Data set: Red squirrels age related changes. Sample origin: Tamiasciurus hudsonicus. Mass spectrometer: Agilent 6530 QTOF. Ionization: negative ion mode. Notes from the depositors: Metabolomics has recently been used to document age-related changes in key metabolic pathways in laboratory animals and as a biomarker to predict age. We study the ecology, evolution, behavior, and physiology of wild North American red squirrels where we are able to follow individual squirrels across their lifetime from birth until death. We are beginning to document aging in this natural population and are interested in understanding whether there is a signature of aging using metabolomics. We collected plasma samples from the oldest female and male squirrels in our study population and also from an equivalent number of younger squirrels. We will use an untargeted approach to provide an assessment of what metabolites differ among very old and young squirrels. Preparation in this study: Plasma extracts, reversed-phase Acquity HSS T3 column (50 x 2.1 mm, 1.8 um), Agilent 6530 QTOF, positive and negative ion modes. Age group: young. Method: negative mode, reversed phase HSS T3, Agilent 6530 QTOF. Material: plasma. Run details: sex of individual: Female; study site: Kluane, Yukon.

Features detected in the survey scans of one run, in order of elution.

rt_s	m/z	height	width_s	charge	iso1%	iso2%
1293	458.314	1.9e3	5	-	-	-
1293	315.199	5.6e3	5	1	22	-
1294	315.197	4.0e3	5	1	31	-
1294	269.212	3.1e3	3	-	-	-
1294	775.389	2.3e3	6	1	44	-
1294	410.194	1.5e3	7	2	50	-
1294	317.211	1.4e3	5	1	27	-
1295	467.298	2.4e3	4	1	32	-
1295	477.321	3.1e3	4	1	41	-
1295	243.196	1.9e3	4	-	-	-
1295	363.216	1.5e3	4	-	-	-
1296	375.240	2.6e3	4	-	-	-
1296	293.211	2.1e3	6	1	20	-
1297	378.267	1.7e3	5	-	-	-
1297	201.889	1.3e3	25	-	-	-
1297	248.961	2.2e3	78	-	-	-
1298	523.326	1.7e3	5	1	37	-
1298	165.895	1.5e3	21	-	-	-
1298	580.285	7.5e3	4	1	27	6
1298	129.937	2.3e3	21	-	-	-
1298	584.232	2.0e3	4	-	-	-
1298	648.273	1.9e3	4	-	-	-
1298	979.600	1.2e3	3	-	-	-
1299	525.343	7.6e3	4	1	29	-
1299	529.245	4.0e3	4	1	33	-
1299	570.258	2.7e3	4	1	36	35
1299	515.311	2.5e3	3	1	29	33
1299	452.279	1.8e3	4	-	-	-
1299	134.893	4.6e3	103	-	-	-
1299	173.926	2.9e3	35	-	-	-
1299	465.272	2.0e3	8	-	-	-
1299	484.305	1.6e3	4	-	-	-
1300	475.290	1.9e3	5	-	-	-
1300	455.244	1.4e3	9	1	24	-
1301	271.227	6.9e3	4	-	-	-
1301	136.892	2.1e3	54	-	-	-
1301	132.942	1.4e3	26	-	-	-
1302	375.239	6.3e3	4	-	-	-
1302	562.315	5.8e3	5	1	30	-
1302	128.950	2.2e3	29	-	-	-
1302	102.952	2.2e3	3	-	-	-
1302	317.214	1.2e3	4	-	-	-
1302	333.205	6.7e3	3	-	-	-
1302	334.212	1.6e3	2	-	-	-
1302	299.151	1.4e3	12	-	-	-
1302	427.262	1.4e3	4	-	-	-
1303	359.223	7.7e3	4	1	25	-
1303	545.240	4.6e3	3	1	28	-
1303	481.285	2.2e3	4	-	-	-
1303	269.212	2.0e3	5	-	-	-
1303	401.194	1.2e3	3	-	-	-
1303	381.177	5.3e3	4	1	27	-
1303	277.145	2.0e3	2	-	-	-
1304	539.319	4.5e3	6	1	33	-
1304	110.976	1.9e3	136	-	-	-
1304	530.286	1.3e3	5	-	-	-
1304	119.908	2.6e3	33	-	-	-
1304	447.313	1.6e3	3	1	41	-
1304	597.301	1.3e3	5	-	-	-
1305	298.156	3.9e3	21	-	-	-
1305	540.328	1.4e3	7	1	29	-
1306	477.252	3.2e3	5	-	-	-
1306	525.341	1.7e3	4	-	-	-
1306	146.927	1.4e3	12	-	-	-
1306	409.262	1.1e3	4	-	-	-
1306	369.229	1.1e3	5	-	-	-
1306	299.222	3.1e3	3	1	23	-
1306	528.286	3.0e3	7	1	42	-
1306	606.304	1.5e3	7	-	-	-
1306	365.141	1.3e3	19	-	-	-
1306	114.934	1.2e3	17	-	-	-
1307	192.928	1.2e3	38	-	-	-
1308	437.291	6.1e3	4	-	-	-
1308	271.228	2.8e3	5	-	-	-
1308	449.246	2.6e3	3	-	-	-
1308	431.309	1.4e3	7	-	-	-
1309	478.166	1.6e3	5	-	-	-
1309	477.306	1.4e3	7	-	-	-
1310	586.315	6.5e3	3	1	35	-
1310	446.230	5.1e3	4	1	22	-
1310	387.216	2.7e3	3	-	-	-
1310	117.929	2.2e3	43	-	-	-
1310	436.200	1.9e3	4	-	-	-
1310	396.224	1.4e3	6	-	-	-
1310	337.073	1.4e3	5	-	-	-
1310	366.089	1.3e3	3	-	-	-
1310	377.190	1.3e3	3	-	-	-
1310	757.486	1.3e3	3	-	-	-
1310	569.265	1.3e3	2	-	-	-
1310	576.284	1.2e3	4	-	-	-
1310	531.445	1.2e3	4	-	-	-
1310	353.106	1.1e3	3	-	-	-
1310	257.129	7.0e3	4	1	16	41
1310	320.068	6.8e3	4	1	25	-
1310	489.317	6.2e3	3	1	26	-
1310	131.944	5.7e3	25	-	-	-
1310	465.320	5.3e3	3	-	-	-
1310	455.287	5.1e3	3	1	27	40
1310	399.348	4.9e3	3	1	28	-
1310	337.238	4.8e3	3	1	25	-
1310	319.078	4.6e3	4	-	-	-
1310	403.134	4.1e3	3	-	-	-
1310	550.310	4.0e3	3	-	-	-
1310	501.276	3.2e3	3	-	-	-
1310	551.295	3.0e3	3	-	-	-
1310	356.062	2.8e3	3	-	-	-
1310	325.116	2.6e3	3	-	-	-
1310	355.202	2.6e3	5	-	-	-
1310	347.103	2.5e3	5	-	-	-
1310	716.487	2.4e3	4	1	53	-
1310	619.491	2.1e3	3	-	-	-
1310	102.953	2.0e3	10	-	-	-
1310	643.489	1.8e3	3	1	53	-
1310	132.943	1.8e3	25	-	-	-
1310	360.016	1.7e3	4	-	-	-
1310	295.159	1.7e3	3	-	-	-
1310	393.104	1.6e3	3	-	-	-
1310	705.461	1.6e3	3	1	33	-
1310	327.110	1.6e3	3	-	-	-
1310	480.284	1.5e3	3	-	-	-
1310	327.043	1.5e3	5	-	-	-
1310	655.447	1.5e3	3	-	-	-
1310	637.470	1.4e3	3	-	-	-
1310	625.295	1.4e3	3	-	-	-
1310	198.931	1.3e3	5	-	-	-
1310	471.123	1.3e3	3	-	-	-
1310	118.927	1.3e3	15	-	-	-
1310	330.126	1.2e3	5	-	-	-
1310	325.179	1.2e3	5	-	-	-
1310	465.106	1.2e3	5	-	-	-
1310	558.309	1.2e3	3	-	-	-
1310	773.448	1.1e3	2	1	63	-
1311	620.281	2.0e3	5	-	-	-
1311	314.121	1.8e3	4	-	-	-
1311	362.009	1.8e3	4	-	-	-
1311	323.191	1.8e3	14	-	-	-
1311	475.276	1.7e3	3	-	-	-
1311	502.288	1.6e3	5	-	-	-
1311	358.064	1.4e3	4	-	-	-
1311	503.278	1.2e3	3	-	-	-
1311	433.220	1.2e3	8	-	-	-
1311	328.100	5.6e3	5	-	-	-
1311	630.303	3.2e3	6	1	43	-
1311	556.325	2.8e3	3	-	-	-
1311	723.418	2.7e3	2	-	-	-
1311	498.267	1.6e3	4	-	-	-
1311	215.033	1.4e3	9	-	-	-
1311	555.283	1.3e3	6	-	-	-
1311	680.486	1.2e3	2	-	-	-
1312	552.288	7.3e3	6	1	33	39
1312	419.165	4.5e3	3	-	-	-
1312	359.115	4.1e3	4	-	-	-
1312	58.997	2.6e3	3	-	-	-
1312	878.523	2.4e3	3	1	57	-
1312	842.525	2.0e3	3	-	-	-
1312	421.162	1.7e3	3	-	-	-
1312	284.225	1.5e3	3	-	-	-
1312	487.154	1.3e3	4	-	-	-
1312	634.244	1.1e3	7	-	-	-
1312	295.227	6.8e3	4	1	19	-
1312	516.287	5.2e3	3	1	36	46
1312	594.305	2.5e3	4	-	-	-
1312	595.292	2.0e3	10	-	-	-
1312	365.229	1.5e3	8	-	-	-
1313	429.300	7.7e3	3	1	29	-
1313	474.263	3.9e3	8	-	-	-
1313	243.196	3.5e3	4	1	18	-
1313	285.242	2.4e3	10	1	21	-
1313	854.521	1.9e3	2	1	49	-
1313	598.266	1.2e3	4	-	-	-
1313	449.152	5.6e3	3	1	33	10
1313	540.322	5.4e3	7	-	-	-
1313	545.240	4.4e3	4	1	33	-
1313	739.415	3.4e3	3	-	-	-
1313	331.225	2.5e3	6	1	25	62
1313	607.308	2.0e3	6	-	-	-
1313	475.288	1.6e3	3	-	-	-
1313	674.291	1.6e3	3	-	-	-
1314	858.517	3.8e3	3	1	44	21
1314	343.084	3.6e3	3	-	-	-
1314	894.517	3.5e3	3	1	54	-
1314	610.247	2.7e3	6	1	30	-
1314	807.506	1.5e3	5	1	55	-
1314	506.129	5.6e3	5	-	-	-
1314	534.094	2.6e3	4	1	28	73
1314	675.360	2.2e3	4	1	43	-
1314	462.178	1.7e3	5	-	-	-
1314	928.477	1.5e3	4	-	-	-
1314	913.361	1.5e3	4	1	47	42
1314	564.135	1.4e3	3	1	43	-
1314	269.212	1.3e3	5	-	-	-
1315	507.146	5.4e3	4	1	32	-
1315	838.334	4.9e3	3	1	75	-
1315	845.376	4.7e3	4	1	43	-
1315	531.134	4.6e3	4	1	38	16
1315	475.133	4.2e3	3	1	27	-
1315	505.074	3.5e3	3	-	-	-
1315	835.349	3.3e3	3	1	62	71
1315	517.116	3.3e3	4	1	37	18
1315	195.810	3.0e3	2	-	-	-
1315	503.074	3.0e3	3	-	-	-
1315	880.277	2.2e3	2	1	43	-
1315	153.868	2.2e3	3	-	-	-
1315	155.866	2.1e3	2	-	-	-
1315	440.195	1.9e3	3	-	-	-
1315	199.804	1.8e3	2	-	-	-
1315	857.334	1.6e3	3	1	58	71
1315	515.101	1.5e3	4	-	-	-
1315	305.180	1.5e3	5	-	-	-
1315	849.319	1.3e3	3	-	-	-
1315	550.154	1.2e3	2	-	-	-
1315	525.132	2.5e3	4	-	-	-
1315	557.264	1.4e3	4	-	-	-
1316	513.175	7.1e3	5	1	24	-
1316	450.263	3.3e3	4	-	-	-
1316	619.290	3.2e3	15	1	35	-
1316	938.505	2.4e3	5	1	53	27
1316	478.294	2.1e3	6	-	-	-
1316	575.146	2.0e3	5	-	-	-
1316	624.263	1.9e3	6	1	44	-
1316	606.302	5.7e3	7	-	-	-
1316	349.238	5.1e3	3	1	29	-
1316	271.227	3.7e3	3	-	-	-
1316	581.163	2.5e3	5	1	26	-
1316	571.134	1.6e3	4	-	-	-
1317	596.278	2.1e3	4	-	-	-
1317	465.280	3.9e3	3	1	39	43
1317	369.217	3.2e3	7	-	-	-
1318	497.289	3.3e3	3	1	30	-
1318	98.939	1.7e3	12	-	-	-
1318	242.941	1.4e3	4	-	-	-
1318	205.840	1.2e3	6	-	-	-
1318	487.305	6.9e3	3	1	31	-
1318	180.973	1.7e3	10	-	-	-
1318	433.295	1.4e3	5	-	-	-
1318	201.888	1.3e3	3	-	-	-
1319	896.533	4.2e3	3	-	-	-
1319	690.277	2.6e3	4	1	37	51
1319	768.292	2.2e3	3	1	37	-
1319	453.159	2.2e3	4	-	-	-
1319	621.363	1.3e3	3	-	-	-
1319	165.895	1.2e3	15	-	-	-
1320	700.306	6.8e3	4	1	33	-
1320	694.288	3.5e3	4	1	34	-
1320	712.261	1.8e3	4	1	39	-
1321	279.232	2.3e3	5	-	-	-
1321	179.056	2.3e3	10	-	-	-
1321	899.587	1.5e3	3	1	67	-
1321	836.543	1.1e3	4	1	44	-
1322	314.120	6.0e3	3	1	31	-
1322	378.272	5.8e3	8	-	-	-
1322	173.926	5.2e3	7	-	-	-
1322	129.936	4.8e3	7	-	-	-
1322	361.239	4.6e3	4	1	20	-
1322	317.213	4.3e3	3	1	26	-
1322	101.935	4.1e3	12	-	-	-
1322	379.268	2.6e3	7	-	-	-
1322	134.864	2.2e3	4	-	-	-
1322	207.052	1.6e3	7	-	-	-
1322	609.363	1.5e3	8	-	-	-
1322	151.039	1.4e3	4	-	-	-
1322	217.952	1.3e3	6	-	-	-
1322	393.284	1.3e3	8	-	-	-
1322	544.267	7.7e3	3	1	21	6
1322	594.304	7.7e3	4	1	37	13
1322	119.036	6.7e3	7	-	-	-
1322	957.596	6.1e3	2	1	52	21
1322	466.296	2.9e3	3	1	33	-
1322	576.205	2.3e3	3	1	43	-
1322	660.262	2.2e3	4	1	56	-
1322	598.250	2.1e3	4	-	-	-
1322	646.290	2.0e3	4	1	33	51
1322	323.187	1.9e3	7	-	-	-
1322	285.119	1.6e3	3	-	-	-
1322	161.045	1.6e3	7	-	-	-
1322	527.521	1.5e3	3	-	-	-
1322	159.946	1.3e3	7	-	-	-
1322	675.278	1.2e3	4	-	-	-
1323	381.260	5.6e3	6	1	21	-
1323	602.300	2.3e3	3	1	46	43
1323	584.282	2.1e3	3	-	-	-
1323	662.291	2.0e3	4	-	-	-
1323	724.300	1.8e3	4	1	45	-
1323	215.033	1.5e3	11	-	-	-
1323	534.240	1.3e3	4	-	-	-
1323	197.023	1.2e3	5	-	-	-
1323	586.275	1.2e3	5	-	-	-
1323	981.595	3.5e3	3	1	57	-
1323	163.897	3.2e3	11	-	-	-
1323	119.908	2.5e3	12	-	-	-
1323	600.207	2.2e3	3	1	44	-
1323	438.261	2.1e3	3	-	-	-
1323	977.564	1.5e3	3	-	-	-
1324	568.269	6.0e3	3	-	-	-
1324	583.325	2.3e3	5	-	-	-
1324	558.240	2.3e3	3	-	-	-
1324	592.280	1.4e3	3	-	-	-
1324	279.164	2.6e3	7	1	22	-
1324	407.287	2.2e3	4	-	-	-
1325	552.330	3.7e3	4	1	33	-
1325	389.161	2.2e3	5	1	18	-
1325	248.961	2.2e3	11	-	-	-
1325	463.292	1.6e3	4	-	-	-
1325	953.542	1.6e3	4	1	51	-
1325	164.925	1.5e3	2	-	-	-
1325	242.944	1.3e3	5	-	-	-
1325	192.929	1.3e3	9	-	-	-
1326	309.173	6.1e3	13	1	20	72
1326	335.220	3.4e3	2	-	-	-
1326	575.357	1.5e3	3	-	-	-
1326	435.309	1.3e3	3	-	-	-
1326	357.263	1.2e3	3	-	-	-
1326	622.294	7.2e3	2	-	-	-
1326	700.305	6.1e3	2	-	-	-
1326	437.290	3.7e3	3	-	-	-
1326	832.570	3.2e3	2	-	-	-
1326	624.290	2.8e3	2	-	-	-
1326	694.288	2.3e3	3	-	-	-
1326	768.291	2.2e3	2	-	-	-
1326	269.212	2.1e3	3	-	-	-
1326	365.230	2.0e3	5	-	-	-
1327	636.261	6.9e3	3	1	38	18
1327	621.365	3.9e3	3	-	-	-
1327	840.509	3.5e3	4	1	50	-
1327	433.237	2.8e3	3	-	-	-
1327	486.342	2.6e3	4	-	-	-
1327	816.573	1.7e3	3	-	-	-
1327	445.180	1.4e3	3	-	-	-
1327	426.172	1.3e3	3	-	-	-
1327	712.262	1.2e3	3	-	-	-
1327	227.201	5.4e3	4	1	15	-
1327	401.290	3.9e3	4	1	24	-
1327	790.526	2.0e3	3	-	-	-
1327	213.186	1.4e3	5	-	-	-
1328	701.450	4.1e3	2	1	50	-
1328	383.223	2.3e3	4	1	30	-
1328	955.710	5.2e3	2	-	-	-
1328	386.198	4.5e3	4	1	37	-
1328	621.505	3.1e3	3	1	45	-
1328	382.182	3.0e3	5	-	-	-
1329	842.590	5.8e3	3	1	50	15
1329	335.235	6.9e3	4	1	16	35
1329	528.307	2.6e3	6	1	40	-
1329	279.232	2.2e3	6	1	29	-
1329	589.547	2.1e3	5	-	-	-
1329	798.523	1.3e3	3	-	-	-
1330	576.203	2.4e3	4	1	42	-
1330	674.277	1.4e3	7	1	48	-
1330	410.140	5.9e3	3	1	32	-
1330	953.564	4.9e3	3	1	51	20
1330	977.564	4.5e3	3	1	56	-
1330	490.295	1.4e3	5	-	-	-
1331	544.269	7.4e3	3	-	-	-
1331	794.590	5.4e3	4	1	48	18
1331	431.311	1.5e3	3	-	-	-
1331	295.227	1.2e3	4	-	-	-
1331	480.311	6.5e3	4	-	-	-
1331	568.269	5.1e3	3	-	-	-
1331	225.186	1.5e3	6	-	-	-
1331	600.200	1.3e3	4	-	-	-
1331	255.233	1.1e3	5	-	-	-
1332	626.278	4.9e3	4	1	45	15
1332	670.290	1.8e3	4	-	-	-
1332	688.264	1.4e3	3	-	-	-
1332	602.325	1.3e3	2	1	44	-
1332	413.220	1.6e3	3	-	-	-
1332	947.612	1.5e3	3	1	62	-
1332	817.512	1.2e3	3	-	-	-
1332	455.265	1.2e3	5	-	-	-
1333	397.294	2.3e3	3	-	-	-
1333	427.195	1.6e3	4	-	-	-
1333	333.220	1.5e3	6	1	34	-
1333	110.976	1.4e3	8	-	-	-
1333	690.273	1.3e3	6	-	-	-
1333	257.211	3.8e3	3	1	23	-
1333	119.908	2.6e3	5	-	-	-
1333	622.292	2.5e3	5	1	44	49
1333	595.384	2.3e3	4	-	-	-
1333	464.288	2.0e3	5	-	-	-
1333	349.239	1.6e3	5	-	-	-
1333	620.315	1.4e3	5	-	-	-
1333	380.263	1.3e3	4	-	-	-
1333	375.255	1.2e3	6	-	-	-
1333	165.895	1.2e3	6	-	-	-
1334	463.291	3.6e3	6	-	-	-
1334	213.186	2.5e3	3	-	-	-
1334	700.309	2.0e3	6	1	39	-
1334	433.291	1.3e3	2	-	-	-
1334	580.316	5.6e3	3	1	43	35
1334	658.333	2.8e3	4	-	-	-
1334	145.926	2.4e3	6	-	-	-
1334	953.538	1.8e3	4	1	56	25
1335	174.955	4.4e3	6	-	-	-
1335	319.159	2.7e3	8	-	-	-
1335	117.928	1.9e3	6	-	-	-
1335	136.890	1.7e3	5	-	-	-
1335	180.972	1.4e3	5	-	-	-
1335	118.927	1.3e3	6	-	-	-
1335	882.585	1.2e3	3	-	-	-
1335	242.945	1.1e3	4	-	-	-
